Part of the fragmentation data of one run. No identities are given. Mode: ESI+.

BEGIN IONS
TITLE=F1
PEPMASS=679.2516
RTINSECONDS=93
365.1330 100
337.1049 47
366.1402 24
338.1117 9
367.1355 4
365.0441 3
243.0930 3
339.1118 3
98.9903 3
338.0708 3
END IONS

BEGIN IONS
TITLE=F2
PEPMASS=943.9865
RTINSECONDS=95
943.9964 100
475.7269 7
790.9798 6
226.0827 5
195.0547 4
249.0644 4
471.0950 4
545.9744 4
928.9465 4
652.8770 3
END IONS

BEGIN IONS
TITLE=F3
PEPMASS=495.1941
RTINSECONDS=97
337.1031 100
338.1088 28
183.1034 14
337.0144 12
319.0871 6
169.0858 5
247.0484 5
337.0456 5
243.2056 5
325.2917 5
END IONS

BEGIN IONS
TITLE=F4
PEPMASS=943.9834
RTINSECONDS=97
432.0659 100
317.2109 96
684.6744 96
677.2436 91
660.9967 89
376.0746 84
381.1561 79
921.8889 74
382.9783 70
679.9260 65
END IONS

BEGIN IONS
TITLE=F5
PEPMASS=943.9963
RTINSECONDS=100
943.9918 100
719.9908 7
419.0902 6
297.1322 5
633.0756 5
580.9341 5
480.4889 5
795.2070 5
356.0266 5
940.9940 5
END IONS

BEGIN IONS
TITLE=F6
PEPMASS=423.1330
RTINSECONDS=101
291.0843 100
180.9890 57
292.0872 38
261.1056 27
292.0606 25
180.0765 23
209.2281 23
151.0421 22
290.8538 21
244.0429 20
END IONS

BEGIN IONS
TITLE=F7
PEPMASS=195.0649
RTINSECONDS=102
195.0625 100
164.1101 6
179.0727 6
100.0780 6
167.1141 6
109.1028 6
105.0349 5
95.0421 4
END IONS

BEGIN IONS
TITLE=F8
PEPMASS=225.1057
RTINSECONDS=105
225.1076 100
107.0490 27
105.0298 10
76.0319 7
147.0829 6
107.0239 6
149.0596 6
178.1528 6
162.1204 5
196.0977 5
END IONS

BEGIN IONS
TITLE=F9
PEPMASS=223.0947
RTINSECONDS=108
107.0526 100
76.0413 90
121.0676 83
158.0483 72
164.0714 66
137.0481 65
181.0642 63
123.0808 61
186.0484 55
205.0697 55
END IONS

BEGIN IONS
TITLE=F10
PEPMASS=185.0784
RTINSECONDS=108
185.0780 100
167.1101 20
121.0910 11
166.0156 8
163.1089 8
167.0758 7
END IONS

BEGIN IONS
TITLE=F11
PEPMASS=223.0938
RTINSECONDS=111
223.0917 100
186.0501 13
121.0661 9
203.9969 8
76.0461 8
205.1635 7
204.0565 7
156.8226 7
169.1156 7
197.1319 6
END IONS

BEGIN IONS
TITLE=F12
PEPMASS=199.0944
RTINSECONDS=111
199.0941 100
181.0714 19
110.0770 18
105.0351 17
139.0436 17
113.0505 14
136.0576 12
107.0828 12
183.0838 9
END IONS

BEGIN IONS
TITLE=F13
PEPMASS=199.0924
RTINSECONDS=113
199.0937 100
160.9652 18
119.0834 17
123.0803 16
156.9695 16
125.0799 14
133.9655 14
181.0807 13
105.0368 11
182.0773 3
END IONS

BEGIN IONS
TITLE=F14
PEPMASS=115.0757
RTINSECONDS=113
115.0747 100
END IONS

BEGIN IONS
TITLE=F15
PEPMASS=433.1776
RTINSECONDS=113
233.0799 100
223.0968 25
231.1743 24
225.0990 21
234.0858 21
236.1315 20
337.1096 16
298.0013 14
431.2098 14
309.1310 14
END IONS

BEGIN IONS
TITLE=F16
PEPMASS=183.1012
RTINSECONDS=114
183.0984 100
165.0867 30
125.0561 12
134.0423 8
123.0713 5
160.9687 5
147.9167 5
112.0771 5
109.0669 5
147.0742 4
END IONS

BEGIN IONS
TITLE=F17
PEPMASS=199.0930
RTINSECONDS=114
199.0938 100
176.9787 14
176.0142 12
123.0858 10
119.0671 10
183.1005 10
151.0545 9
153.0860 6
91.0573 6
135.0843 5
END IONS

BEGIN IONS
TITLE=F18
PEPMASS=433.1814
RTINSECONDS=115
233.0800 100
234.0888 34
223.1015 21
245.0787 17
159.0536 16
195.0794 14
409.1101 14
171.1130 14
182.0588 14
204.0898 13
END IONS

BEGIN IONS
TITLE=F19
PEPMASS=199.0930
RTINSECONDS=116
199.0969 100
183.0939 67
181.0891 30
156.0698 21
95.0105 16
140.0728 13
197.1296 13
111.0484 11
172.0404 10
155.1004 5
END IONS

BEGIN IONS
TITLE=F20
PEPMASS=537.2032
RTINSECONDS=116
337.1025 100
338.1111 30
225.1125 11
339.1099 8
336.9996 5
337.7361 5
325.1979 5
220.0675 5
223.1329 5
258.0787 4
END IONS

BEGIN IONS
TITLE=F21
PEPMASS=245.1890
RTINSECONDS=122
132.0226 100
86.0955 82
85.0265 63
168.1342 40
133.0274 36
104.0368 36
143.0650 34
187.0859 31
213.0936 30
91.0574 28
END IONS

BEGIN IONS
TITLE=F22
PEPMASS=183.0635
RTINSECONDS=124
125.0510 100
177.9816 97
159.9799 90
165.0898 72
160.9679 61
138.0989 51
166.0481 50
87.9526 43
93.0622 39
159.9525 37
END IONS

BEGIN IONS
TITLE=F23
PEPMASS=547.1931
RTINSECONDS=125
337.1026 100
338.1096 18
233.0739 16
233.1503 10
337.0366 7
338.0726 5
231.1127 4
202.1452 4
339.1175 3
245.0857 3
END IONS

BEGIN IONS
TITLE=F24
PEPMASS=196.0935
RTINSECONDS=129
196.0975 100
155.0682 36
179.1062 36
163.0811 16
168.9854 13
110.0483 11
126.0645 11
END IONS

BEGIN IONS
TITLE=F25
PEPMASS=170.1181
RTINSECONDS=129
170.1158 100
98.0263 29
84.0800 24
125.0604 23
149.0719 23
109.0739 23
86.9619 22
101.0266 19
END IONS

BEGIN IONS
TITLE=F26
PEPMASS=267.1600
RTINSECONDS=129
208.1461 100
267.1607 63
265.2512 42
170.0808 41
114.0602 31
181.0245 28
182.0898 23
95.0891 22
209.1512 22
169.1017 21
END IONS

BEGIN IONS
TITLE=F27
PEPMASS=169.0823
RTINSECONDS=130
169.0815 100
84.0565 53
118.9687 44
141.0963 44
93.0336 36
124.0804 28
141.0497 13
END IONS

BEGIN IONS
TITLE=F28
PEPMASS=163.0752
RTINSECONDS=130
163.0730 100
105.0335 20
149.9694 10
106.0304 9
END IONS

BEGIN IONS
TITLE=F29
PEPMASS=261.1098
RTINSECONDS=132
261.1093 100
116.0675 16
120.0823 15
146.0500 13
226.1450 11
184.1393 10
86.0406 8
202.1327 8
243.1526 8
167.1075 8
END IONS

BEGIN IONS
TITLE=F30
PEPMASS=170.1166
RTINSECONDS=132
170.1176 100
123.0786 22
95.0509 18
109.0916 17
152.0774 16
141.0588 15
141.0907 14
100.0732 13
124.0809 13
91.0528 12
END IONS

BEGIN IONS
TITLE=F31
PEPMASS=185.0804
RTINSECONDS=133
114.0920 100
170.0607 70
167.1008 68
110.0407 50
153.0551 50
123.0413 48
179.0153 47
151.0472 46
153.0370 46
168.0763 44
END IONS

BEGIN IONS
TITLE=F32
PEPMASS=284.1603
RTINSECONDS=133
284.1593 100
114.0674 69
167.1455 20
265.2374 17
195.1751 17
124.0787 15
165.0787 15
153.1146 15
127.1177 14
267.1538 14
END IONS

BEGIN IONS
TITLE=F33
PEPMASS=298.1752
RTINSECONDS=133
298.1764 100
280.1634 14
279.2276 11
233.1780 9
207.1048 9
210.1432 9
263.1219 9
232.9914 9
281.0989 8
253.0675 8
END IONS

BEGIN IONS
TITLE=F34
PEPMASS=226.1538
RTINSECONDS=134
226.1525 100
208.1468 21
114.0655 17
209.1216 17
154.1296 14
151.1190 12
163.0979 11
114.9703 11
114.1043 11
207.1081 11
END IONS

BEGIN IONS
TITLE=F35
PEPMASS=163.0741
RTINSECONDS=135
105.0316 100
114.0754 33
135.0602 22
148.9726 22
END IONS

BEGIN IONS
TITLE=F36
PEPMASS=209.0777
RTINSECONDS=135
209.0780 100
149.0598 20
190.1224 10
153.0929 3
102.0187 3
121.0378 3
107.0475 3
105.0385 3
111.0526 3
187.1208 2
END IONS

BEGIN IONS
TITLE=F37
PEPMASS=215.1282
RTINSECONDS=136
155.1150 100
100.0780 63
142.0948 43
170.0919 43
84.9625 42
195.1533 41
198.0071 41
111.0397 40
178.0619 40
103.9887 39
END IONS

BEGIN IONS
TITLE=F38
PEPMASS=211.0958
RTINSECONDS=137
149.0583 100
105.0363 73
211.0923 62
160.9940 13
150.0650 13
193.1270 13
167.0568 11
194.1476 11
165.0669 10
182.1579 10
END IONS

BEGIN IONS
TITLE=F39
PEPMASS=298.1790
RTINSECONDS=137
298.1797 100
257.2346 23
280.1588 20
114.0667 15
262.1616 15
173.1003 13
139.1195 12
168.0644 11
185.1224 11
246.0457 11
END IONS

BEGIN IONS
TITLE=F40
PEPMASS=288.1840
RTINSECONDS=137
288.1851 100
286.1798 16
86.0978 14
242.1656 14
224.1556 14
115.0827 13
116.0766 12
270.1865 12
170.1005 11
271.1206 10
END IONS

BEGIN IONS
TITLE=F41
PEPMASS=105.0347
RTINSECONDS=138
105.0361 100
104.9641 30
105.0735 25
103.7266 24
END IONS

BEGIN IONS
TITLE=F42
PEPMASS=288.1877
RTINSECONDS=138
242.1719 100
189.1212 59
270.1729 51
132.0972 48
157.0883 47
243.1746 31
161.0138 29
159.0509 29
133.0644 29
189.0879 23
END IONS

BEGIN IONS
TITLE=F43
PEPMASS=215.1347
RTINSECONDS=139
215.1338 100
87.0499 19
157.0970 14
197.0796 14
109.1020 14
178.0489 14
199.0913 13
151.0728 13
158.0451 12
95.0477 11
END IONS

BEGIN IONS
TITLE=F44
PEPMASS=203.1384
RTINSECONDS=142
203.1376 100
187.0984 19
187.0846 17
167.0921 12
162.0984 11
121.0995 9
177.0872 9
141.0953 8
151.0640 8
169.0875 8
END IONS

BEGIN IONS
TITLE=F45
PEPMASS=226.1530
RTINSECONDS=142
226.1550 100
181.0513 55
208.1453 28
181.0174 23
149.0611 17
123.1135 17
155.0744 14
207.1409 12
155.0535 11
140.0505 11
END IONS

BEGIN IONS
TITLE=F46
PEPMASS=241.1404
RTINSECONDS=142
241.1378 100
132.0975 35
114.0626 26
197.1272 26
103.0731 25
164.0774 24
173.0077 23
98.0616 21
165.0517 21
171.0363 21
END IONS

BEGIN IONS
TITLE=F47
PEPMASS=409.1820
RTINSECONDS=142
409.1778 100
209.1224 13
188.0761 12
105.0165 11
241.0340 9
209.0782 9
209.0333 9
279.0883 9
132.1009 9
214.1147 9
END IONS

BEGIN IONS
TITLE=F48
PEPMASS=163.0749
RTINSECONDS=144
163.0728 100
105.0318 50
105.0170 24
150.0822 17
154.9778 15
END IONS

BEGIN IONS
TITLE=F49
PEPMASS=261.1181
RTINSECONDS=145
243.1185 100
123.0790 86
215.0201 46
120.0812 45
187.0980 34
148.0798 29
242.1567 28
86.0456 26
170.0659 26
170.0796 25
END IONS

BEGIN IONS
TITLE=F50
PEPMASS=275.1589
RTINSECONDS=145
275.1560 100
85.0422 22
105.0348 13
190.1212 12
104.0528 12
184.1398 12
185.1269 12
256.1882 12
273.2225 11
113.0364 11
END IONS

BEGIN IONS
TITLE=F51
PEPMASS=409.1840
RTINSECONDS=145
409.1862 100
407.1971 26
407.1449 24
209.0805 18
165.0868 13
348.1990 12
163.0869 11
84.0783 10
241.0341 10
167.0689 10
END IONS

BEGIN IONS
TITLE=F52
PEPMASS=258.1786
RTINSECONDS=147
258.1765 100
256.1203 13
157.0932 12
241.1412 9
249.0597 9
95.0908 9
158.0973 9
158.1186 8
85.0292 8
241.2026 8
END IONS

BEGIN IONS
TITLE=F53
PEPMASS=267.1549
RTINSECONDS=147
130.0510 100
148.0594 66
267.1526 60
102.0518 25
130.0328 23
148.0378 23
91.0488 20
223.1490 14
114.0650 13
185.0292 13
END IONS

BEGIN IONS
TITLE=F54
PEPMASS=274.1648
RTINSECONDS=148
255.1624 100
158.0917 96
114.0562 92
142.0568 89
160.0385 88
256.0532 88
215.0263 81
212.1481 77
256.1885 74
119.0845 69
END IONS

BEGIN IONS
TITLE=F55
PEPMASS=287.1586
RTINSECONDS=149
287.1586 100
172.0602 25
269.1384 22
251.1375 22
227.1029 18
171.1104 18
99.0576 17
109.0664 16
86.0990 15
267.2533 15
END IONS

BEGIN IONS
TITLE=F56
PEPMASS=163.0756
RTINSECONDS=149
163.0729 100
105.0343 50
145.1014 11
END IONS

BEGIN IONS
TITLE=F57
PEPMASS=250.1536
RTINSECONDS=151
178.0987 100
175.0836 89
233.0440 88
245.1458 81
226.0751 80
109.1030 79
215.0119 77
114.0360 74
199.0338 72
162.0140 69
END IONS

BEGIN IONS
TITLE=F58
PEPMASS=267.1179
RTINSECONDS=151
114.0661 100
193.0911 70
130.0543 58
233.1179 51
207.1037 50
97.0311 47
177.0033 47
249.1492 44
135.0773 42
155.1057 41
END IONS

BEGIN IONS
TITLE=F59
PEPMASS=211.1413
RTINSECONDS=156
211.1424 100
149.0586 33
105.0334 10
183.1523 6
138.1225 5
150.0518 5
86.0985 3
195.1295 3
95.0853 3
119.0579 3
END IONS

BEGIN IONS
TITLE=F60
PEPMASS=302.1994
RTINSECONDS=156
250.0654 100
171.1135 76
128.0690 72
256.1796 67
180.1308 63
174.9638 60
236.1453 58
191.1298 54
236.1151 54
143.1119 52
END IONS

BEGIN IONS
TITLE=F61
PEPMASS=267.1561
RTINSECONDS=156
267.1526 100
231.1264 34
249.1092 24
245.0276 18
168.0704 17
186.1323 15
105.0745 15
107.0780 14
229.0811 14
131.0723 13
END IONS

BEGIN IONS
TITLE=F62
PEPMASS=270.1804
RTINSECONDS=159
114.0597 100
252.1646 71
132.0775 59
247.0220 50
207.1729 36
249.0475 31
251.0904 30
226.1468 29
139.1114 27
105.0291 26
END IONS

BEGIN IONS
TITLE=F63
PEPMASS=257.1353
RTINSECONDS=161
257.1328 100
251.0634 14
239.1595 10
189.1035 9
161.1978 8
213.1562 8
97.0829 8
181.0783 7
190.1466 7
105.0291 7
END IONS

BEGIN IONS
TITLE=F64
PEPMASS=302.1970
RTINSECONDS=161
171.1132 100
132.1043 79
256.1690 67
159.0813 57
283.0493 49
169.1342 47
286.1971 44
241.1811 41
257.1867 39
207.0976 37
END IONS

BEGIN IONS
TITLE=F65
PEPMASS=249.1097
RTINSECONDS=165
249.1068 100
189.0725 17
213.1142 12
171.0698 11
231.0655 10
84.0841 10
167.1101 10
185.0572 8
188.1697 8
241.1868 8
END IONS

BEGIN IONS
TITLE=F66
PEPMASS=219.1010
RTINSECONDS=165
175.0668 100
201.0950 84
174.0894 82
169.0663 49
186.0651 49
174.0610 49
215.0184 48
204.0660 44
175.0850 39
189.0798 39
END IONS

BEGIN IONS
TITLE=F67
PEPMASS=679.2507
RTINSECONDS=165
365.1353 100
337.1042 63
366.1390 22
338.1111 12
367.1639 3
339.1109 3
367.1288 2
170.0616 2
365.1962 2
END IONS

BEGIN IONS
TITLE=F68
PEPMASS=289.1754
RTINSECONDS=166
289.1743 100
287.1987 30
244.1329 19
131.0397 18
287.2364 17
273.1018 16
251.2006 14
169.0497 14
232.1492 13
271.2252 13
END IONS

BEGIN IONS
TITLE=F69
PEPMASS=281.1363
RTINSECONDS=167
281.1333 100
265.2555 22
263.1298 18
130.0510 15
167.0867 13
207.1001 12
98.0474 12
97.0627 11
125.0674 11
183.1087 11
END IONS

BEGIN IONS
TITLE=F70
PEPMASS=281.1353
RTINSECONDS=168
183.0949 100
130.0529 88
148.0605 85
97.0871 79
263.2271 71
250.1544 67
265.2319 49
85.1039 48
143.1185 48
235.1300 48
END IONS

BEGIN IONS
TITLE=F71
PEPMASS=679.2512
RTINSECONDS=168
365.1342 100
337.1041 49
366.1366 25
338.1082 12
367.1477 4
337.0229 3
END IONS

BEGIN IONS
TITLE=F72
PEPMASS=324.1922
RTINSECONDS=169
322.1601 100
114.0703 99
140.0805 90
230.0968 78
124.0174 74
234.9953 70
141.1651 68
322.1956 68
281.1159 65
306.1779 65
END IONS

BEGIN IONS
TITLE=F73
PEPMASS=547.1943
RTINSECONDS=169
337.1054 100
338.1076 31
233.0757 11
339.1086 6
365.1335 6
338.0646 5
177.1108 4
234.0760 3
545.1990 3
263.1380 3
END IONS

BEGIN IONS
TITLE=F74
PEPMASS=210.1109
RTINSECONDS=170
149.0618 100
210.1083 93
105.0330 29
191.1365 16
149.0329 15
105.0656 15
191.0266 14
108.0822 14
125.0658 12
105.0152 11
END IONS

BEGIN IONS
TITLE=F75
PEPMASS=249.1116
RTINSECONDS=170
249.1088 100
187.0748 8
204.0763 7
231.1073 7
215.0249 6
169.0660 4
188.0863 4
219.1010 4
189.0525 4
189.0971 3
END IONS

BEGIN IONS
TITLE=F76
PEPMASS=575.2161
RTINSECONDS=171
365.1349 100
337.1075 86
261.1110 33
366.1217 28
573.3152 19
572.3264 19
233.0775 18
338.0924 15
269.1234 10
183.0801 9
END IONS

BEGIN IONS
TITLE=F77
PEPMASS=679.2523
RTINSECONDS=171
365.1340 100
337.1028 44
366.1401 27
338.1058 7
249.1117 3
364.9754 3
365.0569 3
181.0546 3
365.0146 3
367.1418 3
END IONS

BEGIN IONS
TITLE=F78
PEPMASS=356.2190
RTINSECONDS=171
356.2188 100
354.1957 25
324.1934 21
325.1707 20
198.0551 14
322.2000 14
179.0099 12
239.0393 12
137.0496 12
303.1455 12
END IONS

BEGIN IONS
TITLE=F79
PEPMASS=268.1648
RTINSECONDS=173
268.1636 100
249.1118 94
114.0644 30
132.0748 21
159.0857 12
250.1191 12
249.0539 11
249.1494 8
99.0482 7
139.1190 7
END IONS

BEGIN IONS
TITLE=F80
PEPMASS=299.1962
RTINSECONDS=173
281.1823 100
235.1761 40
217.1650 40
257.2508 23
297.1645 21
282.1758 19
299.1925 18
254.1921 15
218.1756 13
254.1634 13
END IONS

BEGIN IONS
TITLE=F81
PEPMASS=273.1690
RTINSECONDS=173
273.1697 100
156.1010 15
118.0849 14
257.1288 13
93.0701 12
132.1015 10
119.0854 9
132.0679 9
91.0526 8
197.0724 8
END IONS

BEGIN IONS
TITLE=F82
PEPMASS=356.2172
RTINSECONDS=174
356.2144 100
354.2118 45
324.1793 40
114.0659 38
306.1938 28
199.1875 24
181.1198 20
260.1782 19
221.9933 19
338.1976 18
END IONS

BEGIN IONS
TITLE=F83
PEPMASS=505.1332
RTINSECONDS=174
267.1582 100
505.1270 41
383.1354 21
316.1277 20
143.1212 19
503.2585 19
194.0862 19
227.1291 19
503.2332 19
118.0775 18
END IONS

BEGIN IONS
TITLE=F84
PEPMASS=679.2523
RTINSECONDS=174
365.1353 100
337.1041 57
366.1370 20
338.1039 10
181.0499 5
367.1511 5
363.1437 3
335.1425 3
343.0996 3
267.1602 3
END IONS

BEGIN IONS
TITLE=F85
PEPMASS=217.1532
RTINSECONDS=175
217.1521 100
105.0275 12
87.1010 8
173.1351 7
200.1621 7
87.0539 7
198.1297 7
202.1501 6
178.1448 6
201.1141 6
END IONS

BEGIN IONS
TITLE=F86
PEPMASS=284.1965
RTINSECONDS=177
284.1958 100
282.1823 68
180.0612 54
209.1138 52
253.1813 52
163.1029 50
247.2388 48
225.1757 47
223.1787 43
181.1525 42
END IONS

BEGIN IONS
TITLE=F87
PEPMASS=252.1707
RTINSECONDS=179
252.1698 100
114.0663 61
151.0784 4
191.0816 4
224.0241 4
110.0873 3
237.0112 3
230.0418 3
207.1392 3
117.0866 3
END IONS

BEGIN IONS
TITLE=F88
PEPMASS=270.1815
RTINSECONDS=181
270.1850 100
114.0659 39
243.0546 16
268.1614 16
81.0374 15
251.1392 15
97.0331 14
151.1089 14
252.1118 13
267.0727 13
END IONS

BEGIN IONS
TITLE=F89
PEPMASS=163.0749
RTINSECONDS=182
163.0782 100
105.0359 54
107.0380 15
107.0735 11
89.0493 10
108.0758 9
91.0555 8
106.0397 6
END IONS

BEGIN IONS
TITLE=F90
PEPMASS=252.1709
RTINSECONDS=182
252.1710 100
114.0685 30
234.1538 16
105.0335 12
235.1622 12
250.1794 9
235.1308 8
233.1863 8
159.0811 7
139.0870 7
END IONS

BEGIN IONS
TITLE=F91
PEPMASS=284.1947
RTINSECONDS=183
284.1940 100
252.1669 33
183.0972 5
91.0578 5
253.1134 5
253.1752 4
183.0621 4
139.1080 4
247.2318 4
111.0741 4
END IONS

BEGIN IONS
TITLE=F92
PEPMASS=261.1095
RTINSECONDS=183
261.1103 100
227.1223 18
161.0730 9
242.1351 7
111.0797 6
183.0999 6
244.1292 6
185.1352 5
214.1346 5
203.1089 5
END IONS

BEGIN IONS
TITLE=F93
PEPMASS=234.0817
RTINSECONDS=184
217.0889 100
173.0633 86
215.1272 75
151.1077 68
133.1027 60
117.0695 59
161.0849 55
218.0849 52
197.1119 52
135.0879 50
END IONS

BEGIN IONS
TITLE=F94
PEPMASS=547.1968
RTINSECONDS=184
337.1032 100
338.1043 14
233.0758 11
365.1280 7
547.1921 4
337.0336 4
307.1512 4
366.1103 4
339.1198 4
252.1748 3
END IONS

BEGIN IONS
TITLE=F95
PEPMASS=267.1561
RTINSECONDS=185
267.1544 100
209.1093 15
249.1100 11
249.1396 9
251.1092 7
265.1475 7
231.1275 7
237.1217 7
233.0842 7
151.0765 6
END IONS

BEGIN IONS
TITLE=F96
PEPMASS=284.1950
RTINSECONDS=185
252.1719 100
261.0433 57
141.0834 43
209.1953 40
252.1515 37
248.1248 33
114.0620 31
186.1276 30
251.1708 30
279.0534 30
END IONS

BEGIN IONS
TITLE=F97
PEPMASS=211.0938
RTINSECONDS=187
211.0934 100
149.0555 11
105.0351 4
167.0778 2
109.1008 2
135.0996 1
150.0602 1
165.1360 1
193.1301 1
175.1433 1
END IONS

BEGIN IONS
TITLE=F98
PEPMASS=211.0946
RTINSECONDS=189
211.0918 100
149.0590 73
105.0317 32
154.1012 8
150.0590 7
123.0493 7
175.0853 6
107.0927 6
98.9875 6
144.1067 6
END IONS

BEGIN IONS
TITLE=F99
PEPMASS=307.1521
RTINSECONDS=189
307.1497 100
289.1379 11
163.0591 8
305.1426 6
260.1905 6
153.0439 5
163.0882 5
227.0539 5
288.2167 4
166.0949 4
END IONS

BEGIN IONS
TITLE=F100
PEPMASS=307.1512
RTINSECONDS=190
291.1041 100
291.1326 99
288.1979 82
305.0855 75
305.1240 64
290.1770 63
289.0780 59
179.1062 57
95.0893 54
165.0623 50
END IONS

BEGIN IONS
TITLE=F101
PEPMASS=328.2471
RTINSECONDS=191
328.2470 100
270.2057 33
326.2001 21
310.2446 21
309.2133 18
203.1379 17
310.1642 14
158.1154 13
311.1216 11
94.0721 11
END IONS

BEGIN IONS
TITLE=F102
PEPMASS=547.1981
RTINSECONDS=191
337.1057 100
338.1062 18
233.0808 12
307.1548 8
337.0361 7
181.0466 6
339.1129 5
446.1215 3
533.2704 3
462.1771 3
END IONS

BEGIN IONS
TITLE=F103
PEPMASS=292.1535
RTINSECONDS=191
292.1515 100
135.0668 14
232.1798 14
112.1035 13
264.1399 12
158.1077 12
290.1351 12
156.0725 11
97.0980 11
162.1000 11
END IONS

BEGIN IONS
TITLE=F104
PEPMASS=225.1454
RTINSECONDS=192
225.1443 100
209.1238 13
191.1424 9
147.1107 8
114.0357 8
105.0330 7
206.1646 7
207.1383 7
206.1172 6
209.0699 6
END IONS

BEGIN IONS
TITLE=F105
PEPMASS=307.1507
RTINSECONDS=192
307.1509 100
288.1960 28
271.1235 17
291.1324 16
168.0658 13
290.1856 13
169.0956 13
184.0527 12
153.0277 11
162.9852 11
END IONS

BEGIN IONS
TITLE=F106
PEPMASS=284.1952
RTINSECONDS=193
284.1943 100
252.1639 26
114.0695 15
247.2431 11
234.1422 10
227.0856 10
146.0813 10
144.0998 9
224.1687 9
233.0718 9
END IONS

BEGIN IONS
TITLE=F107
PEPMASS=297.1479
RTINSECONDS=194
279.1290 100
279.1055 80
211.0780 75
99.0443 58
102.0513 50
251.2147 45
133.0480 43
280.1360 43
223.0789 42
263.0633 40
END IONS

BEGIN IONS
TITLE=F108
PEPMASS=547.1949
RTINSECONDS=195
337.1016 100
233.0778 18
338.1041 17
339.1122 3
234.0798 2
END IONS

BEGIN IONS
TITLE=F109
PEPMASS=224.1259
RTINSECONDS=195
224.1236 100
105.0124 9
105.0381 8
135.0718 8
181.0409 8
107.0286 8
179.1122 8
141.0925 7
189.1388 7
189.1093 7
END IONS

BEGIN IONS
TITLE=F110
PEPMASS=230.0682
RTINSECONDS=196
105.0343 100
215.0201 59
230.0684 56
150.0612 54
149.0582 35
212.0990 31
197.0130 28
179.0034 25
106.0365 24
207.0509 20
END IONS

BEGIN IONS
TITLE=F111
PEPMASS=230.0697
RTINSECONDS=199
212.1009 100
212.1686 53
105.0349 49
149.0559 49
105.0248 47
183.0379 43
158.0868 42
151.0760 39
196.9955 39
93.0688 38
END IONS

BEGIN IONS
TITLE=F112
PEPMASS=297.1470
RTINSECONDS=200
279.1310 100
177.0865 70
163.0748 69
191.1135 61
95.0492 57
100.0762 56
243.1787 55
195.1276 55
151.0623 52
167.1460 51
END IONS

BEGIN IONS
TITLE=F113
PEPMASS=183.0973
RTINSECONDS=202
183.0946 100
165.0828 50
143.0804 29
155.0915 27
81.0707 24
154.1399 23
112.0643 22
96.0886 21
96.9696 21
97.9290 21
END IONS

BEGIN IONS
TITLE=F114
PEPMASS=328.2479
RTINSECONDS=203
109.0708 100
326.1948 93
141.0892 87
311.1919 67
163.1159 66
86.0765 63
226.1411 63
301.1787 61
230.1059 60
265.1665 57
END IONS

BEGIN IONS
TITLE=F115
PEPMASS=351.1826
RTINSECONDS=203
351.1802 100
349.2048 23
349.1558 21
167.0698 17
335.1723 16
235.0837 10
289.1807 10
132.0552 10
236.1681 10
252.1800 10
END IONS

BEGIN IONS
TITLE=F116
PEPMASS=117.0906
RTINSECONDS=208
117.0891 100
89.0607 33
89.0415 14
90.0670 12
99.0848 11
END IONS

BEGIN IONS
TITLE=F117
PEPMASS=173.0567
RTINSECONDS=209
173.0569 100
131.0830 8
150.0201 7
125.9642 6
169.0372 5
105.0752 4
156.1130 3
END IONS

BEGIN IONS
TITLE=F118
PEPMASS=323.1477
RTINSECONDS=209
323.1471 100
306.2088 18
163.1400 13
321.1499 13
191.0823 11
193.1042 11
305.2199 10
242.1632 10
258.1495 10
146.9709 10
END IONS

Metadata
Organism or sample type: Homo sapiens
Acquired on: maXis
Preparation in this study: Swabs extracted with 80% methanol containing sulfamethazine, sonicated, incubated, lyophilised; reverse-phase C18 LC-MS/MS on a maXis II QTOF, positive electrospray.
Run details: treatment: decomposition of donor body outdoors; material: skin swab; method: reverse phase C18, positive ESI, maXis II; extract: 80% methanol; clinical group: deceased
Study: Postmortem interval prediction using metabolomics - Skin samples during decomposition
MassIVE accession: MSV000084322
